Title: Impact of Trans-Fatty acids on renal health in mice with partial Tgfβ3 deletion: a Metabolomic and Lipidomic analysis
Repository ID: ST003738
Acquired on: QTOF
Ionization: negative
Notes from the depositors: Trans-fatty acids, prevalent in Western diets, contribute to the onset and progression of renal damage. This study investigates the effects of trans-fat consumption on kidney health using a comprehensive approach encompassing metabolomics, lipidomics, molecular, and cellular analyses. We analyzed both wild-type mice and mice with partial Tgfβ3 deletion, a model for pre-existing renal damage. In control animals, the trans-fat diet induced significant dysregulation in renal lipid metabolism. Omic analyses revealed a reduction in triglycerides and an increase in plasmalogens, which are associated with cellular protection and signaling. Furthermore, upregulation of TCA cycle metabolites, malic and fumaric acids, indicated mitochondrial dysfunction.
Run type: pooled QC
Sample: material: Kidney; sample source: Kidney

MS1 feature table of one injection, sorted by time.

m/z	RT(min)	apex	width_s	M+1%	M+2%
392.881	24.93	1.0e3	40	-	-
170.871	24.93	9.4e2	16	-	-
1140.934	24.93	8.9e2	28	-	-
474.977	24.97	1.1e3	149	-	-
180.904	24.98	1.8e3	7	-	-
458.001	25.00	1.0e3	17	-	-
461.882	25.03	1.1e3	235	-	-
373.954	25.07	1.2e3	11	-	-
130.889	25.07	8.9e2	30	-	-
182.898	25.08	1.1e3	54	-	-
188.933	25.08	1.0e3	9	-	-
137.899	25.10	9.3e2	8	-	-
110.981	25.13	2.6e3	11	-	-
119.945	25.13	9.0e2	13	-	-
135.909	25.15	2.5e3	12	-	-
180.900	25.15	1.9e3	26	-	-
129.941	25.15	1.3e3	25	-	-
162.932	25.15	9.4e2	53	-	-
412.969	25.17	2.0e3	140	-	-
116.986	25.18	1.6e3	63	-	-
1012.928	25.18	1.5e3	104	-	-
231.932	25.18	1.2e3	147	-	-
912.935	25.20	1.8e3	199	-	-
439.889	25.20	1.3e3	365	-	-
846.957	25.20	1.1e3	669	-	-
135.911	25.22	2.8e3	153	-	-
365.889	25.22	1.4e3	341	-	-
289.936	25.22	1.2e3	101	-	-
224.997	25.22	1.1e3	62	-	-
286.973	25.22	1.0e3	72	-	-
523.851	25.22	1.0e3	123	-	-
160.985	25.23	2.8e3	10	-	-
61.989	25.23	1.7e3	139	-	-
560.976	25.23	1.0e3	34	-	-
184.919	25.23	9.8e2	43	-	-
148.955	25.27	1.8e3	175	-	-
180.914	25.27	1.4e3	20	-	-
128.997	25.27	9.6e2	14	-	-
950.945	25.28	1.7e3	691	-	-
152.900	25.28	1.2e3	53	-	-
114.949	25.28	1.1e3	34	-	-
188.948	25.30	1.5e3	22	-	-
263.869	25.30	1.2e3	110	-	-
137.908	25.30	1.1e3	27	-	-
996.946	25.30	9.5e2	163	-	-
93.919	25.33	1.1e3	14	-	-
704.977	25.33	9.1e2	29	-	-
373.954	25.37	1.1e3	8	-	-
754.974	25.37	1.1e3	351	-	-
157.932	25.37	9.9e2	43	-	-
376.928	25.37	9.2e2	19	-	-
160.977	25.38	2.6e3	14	-	-
145.896	25.38	1.7e3	174	-	-
233.945	25.38	1.1e3	33	-	-
666.838	25.38	1.1e3	215	-	-
233.930	25.38	9.3e2	7	-	-
213.917	25.38	9.3e2	9	-	-
458.001	25.40	9.8e2	13	-	-
381.232	25.40	9.1e2	6	-	-
219.966	25.42	9.5e2	37	-	-
308.978	25.42	9.2e2	20	-	-
199.900	25.43	1.0e3	39	-	-
231.931	25.45	1.3e3	205	-	-
304.983	25.47	1.3e3	96	-	-
139.891	25.47	1.2e3	279	-	-
225.897	25.47	9.4e2	23	-	-
325.906	25.50	3.0e3	372	-	-
1000.942	25.52	1.2e3	855	-	-
696.967	25.52	1.1e3	90	-	-
104.956	25.52	9.1e2	10	-	-
152.899	25.53	9.6e2	6	-	-
862.938	25.55	2.3e3	126	-	-
318.979	25.55	1.1e3	138	-	-
826.956	25.55	1.0e3	141	-	-
180.900	25.57	2.1e3	23	-	-
186.980	25.57	1.8e3	110	-	-
203.940	25.57	1.3e3	7	-	-
104.958	25.57	9.9e2	7	-	-
792.953	25.57	9.8e2	140	-	-
778.954	25.57	9.5e2	37	-	-
236.977	25.58	1.7e3	66	-	-
275.903	25.58	1.4e3	129	-	-
1062.924	25.58	1.3e3	73	-	-
93.918	25.58	1.2e3	24	-	-
674.959	25.58	1.1e3	131	-	-
510.981	25.58	9.0e2	54	-	-
117.000	25.60	3.2e3	635	-	-
180.914	25.60	1.6e3	23	-	-
962.932	25.60	1.6e3	132	-	-
236.928	25.60	9.9e2	38	-	-
163.978	25.60	9.6e2	22	-	-
1049.934	25.60	9.4e2	194	-	-
250.145	25.62	1.3e3	362	-	-
122.932	25.63	1.4e3	490	-	-
1112.920	25.63	9.6e2	20	-	-
188.947	25.65	1.6e3	46	-	-
134.988	25.65	9.6e2	53	-	-
137.909	25.65	9.5e2	14	-	-
976.945	25.65	9.0e2	15	-	-
57.951	25.67	1.7e3	90	-	-
624.964	25.67	1.0e3	184	-	-
354.979	25.67	9.9e2	35	-	-
371.900	25.67	9.3e2	28	-	-
89.025	25.67	9.2e2	25	-	-
219.952	25.68	1.2e3	7	-	-
224.997	25.70	1.1e3	32	-	-
324.887	25.70	1.1e3	56	-	-
305.916	25.70	9.8e2	151	-	-
192.930	25.72	1.7e3	283	-	-
306.913	25.72	1.0e3	17	-	-
152.901	25.73	1.1e3	106	-	-
143.939	25.75	9.3e2	11	-	-
203.941	25.78	1.3e3	125	-	-
182.898	25.78	1.1e3	32	-	-
336.876	25.78	9.9e2	26	-	-
373.954	25.80	1.4e3	10	-	-
103.950	25.80	9.6e2	6	-	-
188.933	25.82	9.8e2	14	-	-
458.001	25.82	9.0e2	12	-	-
163.978	25.83	1.0e3	21	-	-
147.893	25.83	9.0e2	15	-	-
131.969	25.85	1.0e3	38	-	-
1024.951	25.85	9.5e2	9	-	-
1088.924	25.85	9.1e2	18	-	-
158.939	25.87	1.2e3	104	-	-
398.883	25.87	1.0e3	13	-	-
294.886	25.87	9.0e2	46	-	-
217.952	25.88	8.9e2	21	-	-
129.936	25.90	1.0e3	28	-	-
308.908	25.90	9.5e2	45	-	-
219.952	25.92	1.0e3	7	-	-
523.850	25.92	9.2e2	19	-	-
204.956	25.93	1.3e3	16	-	-
806.977	25.93	1.2e3	173	-	-
278.911	25.93	9.7e2	32	-	-
162.932	25.93	9.0e2	44	-	-
137.899	25.95	1.2e3	43	-	-
92.902	25.95	9.9e2	13	-	-
204.982	25.97	3.2e3	647	-	-
180.905	25.97	1.9e3	11	-	-
328.903	25.97	1.3e3	204	-	-
398.886	25.97	1.1e3	38	-	-
776.960	25.97	1.1e3	38	-	-
842.950	25.97	9.7e2	28	-	-
1112.919	25.97	8.9e2	18	-	-
660.823	25.98	1.0e3	364	-	-
876.952	25.98	9.7e2	77	-	-
90.905	26.00	2.0e3	84	-	-
396.892	26.00	1.6e3	132	-	-
139.006	26.00	1.0e3	71	-	-
129.946	26.00	9.0e2	26	-	-
256.893	26.02	1.0e3	13	-	-
290.935	26.02	9.8e2	143	-	-
270.976	26.02	8.9e2	17	-	-
136.910	26.03	3.3e3	566	-	-
165.979	26.03	1.1e3	113	-	-
224.999	26.03	9.0e2	15	-	-
147.011	26.05	9.9e2	11	-	-
233.946	26.07	1.2e3	11	-	-
172.870	26.08	1.3e3	202	-	-
308.980	26.08	9.1e2	8	-	-
488.830	26.10	1.1e3	235	-	-
129.941	26.10	9.3e2	12	-	-
152.898	26.10	8.9e2	11	-	-
131.968	26.12	1.1e3	17	-	-
130.888	26.12	9.7e2	37	-	-
157.931	26.12	9.7e2	49	-	-
160.988	26.13	3.1e3	56	-	-
372.901	26.13	1.2e3	516	-	-
140.995	26.15	9.9e2	35	-	-
264.999	26.15	9.7e2	5	-	-
322.889	26.18	1.3e3	99	-	-
219.966	26.18	1.0e3	32	-	-
120.991	26.20	1.2e3	117	-	-
458.001	26.20	1.2e3	15	-	-
246.936	26.20	1.0e3	81	-	-
180.900	26.22	2.0e3	13	-	-
532.017	26.22	9.1e2	13	-	-
373.954	26.23	1.6e3	17	-	-
147.963	26.23	1.5e3	395	-	-
371.901	26.23	1.2e3	242	-	-
180.914	26.25	1.5e3	13	-	-
188.945	26.25	1.4e3	8	-	-
328.955	26.25	8.9e2	6	-	-
204.941	26.27	2.5e3	237	-	-
114.949	26.27	1.2e3	51	-	-
294.989	26.30	1.8e3	7	-	-
254.932	26.30	1.0e3	24	-	-
307.856	26.33	3.2e3	678	-	-
221.025	26.33	1.1e3	12	-	-
704.977	26.35	9.1e2	69	-	-
924.940	26.37	1.1e3	651	-	-
776.960	26.37	1.0e3	149	-	-
137.904	26.37	1.0e3	21	-	-
574.969	26.38	1.0e3	136	-	-
128.933	26.40	1.4e3	243	-	-
330.896	26.40	1.1e3	30	-	-
160.976	26.42	2.2e3	15	-	-
327.184	26.42	9.6e2	22	-	-
560.976	26.42	9.2e2	37	-	-
